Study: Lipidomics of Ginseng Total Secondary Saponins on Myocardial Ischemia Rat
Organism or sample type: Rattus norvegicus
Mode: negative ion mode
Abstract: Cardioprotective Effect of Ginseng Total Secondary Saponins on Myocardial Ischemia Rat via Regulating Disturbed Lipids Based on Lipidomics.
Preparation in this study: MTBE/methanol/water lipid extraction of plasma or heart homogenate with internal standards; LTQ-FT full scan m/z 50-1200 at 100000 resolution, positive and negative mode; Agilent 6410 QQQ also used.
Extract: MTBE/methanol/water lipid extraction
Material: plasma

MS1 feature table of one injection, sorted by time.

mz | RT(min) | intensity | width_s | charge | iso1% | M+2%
740.493 | 3.29 | 6.4e3 | 4 | - | - | -
949.673 | 3.50 | 8.5e3 | 7 | 1 | 44 | -
1025.535 | 3.60 | 2.3e3 | 4 | - | - | -
740.493 | 3.90 | 2.6e3 | 11 | - | - | -
949.672 | 4.28 | 2.3e3 | 15 | - | - | -
524.225 | 4.86 | 4.1e3 | 5 | - | - | -
464.303 | 4.92 | 3.4e3 | 5 | - | - | -
857.448 | 4.99 | 7.9e3 | 4 | - | - | -
586.196 | 4.99 | 4.5e3 | 3 | - | - | -
473.228 | 5.01 | 6.1e3 | 4 | - | - | -
592.213 | 5.01 | 3.3e3 | 8 | - | - | -
740.493 | 5.37 | 5.6e3 | 5 | - | - | -
713.474 | 5.37 | 4.2e3 | 5 | - | - | -
853.578 | 5.37 | 3.3e3 | 5 | - | - | -
826.559 | 5.37 | 1.8e3 | 5 | - | - | -
949.673 | 5.55 | 2.1e3 | 68 | - | - | -
853.577 | 5.79 | 2.3e3 | 11 | - | - | -
713.474 | 5.79 | 2.0e3 | 10 | - | - | -
740.493 | 5.81 | 2.9e3 | 27 | - | - | -
713.474 | 6.43 | 3.1e3 | 11 | - | - | -
949.673 | 6.43 | 2.2e3 | 22 | - | - | -
580.288 | 6.99 | 4.1e3 | 8 | - | - | -
949.673 | 7.07 | 2.5e3 | 75 | - | - | -
654.303 | 7.12 | 3.2e3 | 5 | - | - | -
619.290 | 7.18 | 6.9e3 | 4 | - | - | -
556.326 | 7.27 | 3.1e3 | 7 | - | - | -
1031.636 | 7.32 | 7.3e3 | 4 | 1 | 51 | -
555.306 | 7.32 | 5.9e3 | 7 | - | - | -
830.503 | 7.47 | 4.5e3 | 4 | - | - | -
565.326 | 7.49 | 4.8e3 | 5 | - | - | -
700.307 | 7.49 | 2.8e3 | 5 | - | - | -
578.303 | 7.52 | 6.9e3 | 5 | - | - | -
594.303 | 7.52 | 5.8e3 | 8 | - | - | -
1045.652 | 7.52 | 4.3e3 | 4 | - | - | -
1069.652 | 7.54 | 7.6e3 | 4 | 1 | 64 | -
496.269 | 7.56 | 2.2e3 | 5 | - | - | -
552.332 | 7.60 | 5.5e3 | 5 | - | - | -
629.321 | 7.61 | 7.9e3 | 4 | - | - | -
602.303 | 7.61 | 5.1e3 | 4 | - | - | -
791.491 | 7.61 | 5.0e3 | 16 | - | - | -
628.413 | 7.61 | 1.2e3 | 7 | - | - | -
700.306 | 7.63 | 2.7e3 | 11 | - | - | -
694.289 | 7.65 | 4.8e3 | 11 | - | - | -
1175.654 | 7.69 | 8.0e3 | 6 | 1 | 61 | -
610.418 | 7.69 | 5.4e3 | 6 | - | - | -
1097.635 | 7.69 | 4.7e3 | 7 | - | - | -
608.357 | 7.69 | 4.1e3 | 9 | - | - | -
677.497 | 7.69 | 4.0e3 | 10 | - | - | -
587.992 | 7.69 | 1.4e3 | 9 | 2 | 87 | -
588.005 | 7.69 | 1.3e3 | 6 | - | - | -
588.038 | 7.69 | 1.3e3 | 6 | - | - | -
588.660 | 7.69 | 9.7e2 | 7 | - | - | -
1124.656 | 7.70 | 4.6e3 | 6 | - | - | -
1148.656 | 7.70 | 3.5e3 | 4 | - | - | -
588.084 | 7.70 | 1.1e3 | 4 | - | - | -
564.584 | 7.70 | 9.3e2 | 5 | - | - | -
632.357 | 7.72 | 2.8e3 | 9 | - | - | -
588.420 | 7.72 | 2.5e3 | 7 | - | - | -
828.570 | 7.72 | 2.2e3 | 12 | - | - | -
602.347 | 7.72 | 1.6e3 | 6 | - | - | -
588.354 | 7.74 | 8.2e3 | 10 | - | - | -
614.346 | 7.74 | 6.4e3 | 5 | - | - | -
718.289 | 7.74 | 4.5e3 | 7 | - | - | -
588.016 | 7.74 | 1.3e3 | 7 | - | - | -
476.279 | 7.76 | 7.3e3 | 3 | - | - | -
995.612 | 7.76 | 6.6e3 | 8 | - | - | -
1043.613 | 7.76 | 5.1e3 | 5 | - | - | -
724.306 | 7.76 | 3.0e3 | 6 | - | - | -
792.495 | 7.76 | 2.6e3 | 18 | - | - | -
1039.603 | 7.77 | 5.1e3 | 4 | - | - | -
1015.604 | 7.77 | 4.4e3 | 4 | - | - | -
904.576 | 7.77 | 3.1e3 | 14 | - | - | -
551.261 | 7.81 | 7.1e3 | 4 | - | - | -
791.491 | 7.83 | 7.1e3 | 14 | - | - | -
627.409 | 7.83 | 5.4e3 | 23 | 1 | 44 | -
620.318 | 7.83 | 4.0e3 | 5 | - | - | -
564.311 | 7.83 | 2.0e3 | 8 | - | - | -
814.561 | 7.85 | 8.5e3 | 5 | - | - | -
598.290 | 7.85 | 3.9e3 | 8 | - | - | -
928.571 | 7.85 | 3.8e3 | 4 | - | - | -
584.357 | 7.85 | 3.7e3 | 7 | - | - | -
522.285 | 7.87 | 6.1e3 | 4 | - | - | -
670.289 | 7.87 | 5.7e3 | 8 | - | - | -
1052.656 | 7.87 | 4.9e3 | 5 | - | - | -
676.306 | 7.87 | 4.6e3 | 7 | - | - | -
1025.637 | 7.87 | 3.9e3 | 5 | - | - | -
952.571 | 7.87 | 3.8e3 | 4 | - | - | -
625.309 | 7.87 | 2.7e3 | 8 | - | - | -
1017.619 | 7.88 | 3.5e3 | 4 | - | - | -
541.325 | 7.90 | 4.7e3 | 8 | - | - | -
540.287 | 7.90 | 2.3e3 | 7 | - | - | -
614.331 | 7.92 | 8.6e3 | 5 | 1 | 30 | -
820.518 | 7.92 | 7.1e3 | 5 | 1 | 53 | -
554.326 | 7.92 | 3.7e3 | 4 | - | - | -
452.279 | 7.94 | 8.5e3 | 5 | - | - | -
504.310 | 7.94 | 1.8e3 | 7 | - | - | -
1052.623 | 7.96 | 6.1e3 | 7 | - | - | -
619.248 | 7.96 | 4.0e3 | 4 | - | - | -
1026.607 | 7.96 | 3.9e3 | 7 | - | - | -
1116.777 | 7.96 | 3.7e3 | 5 | - | - | -
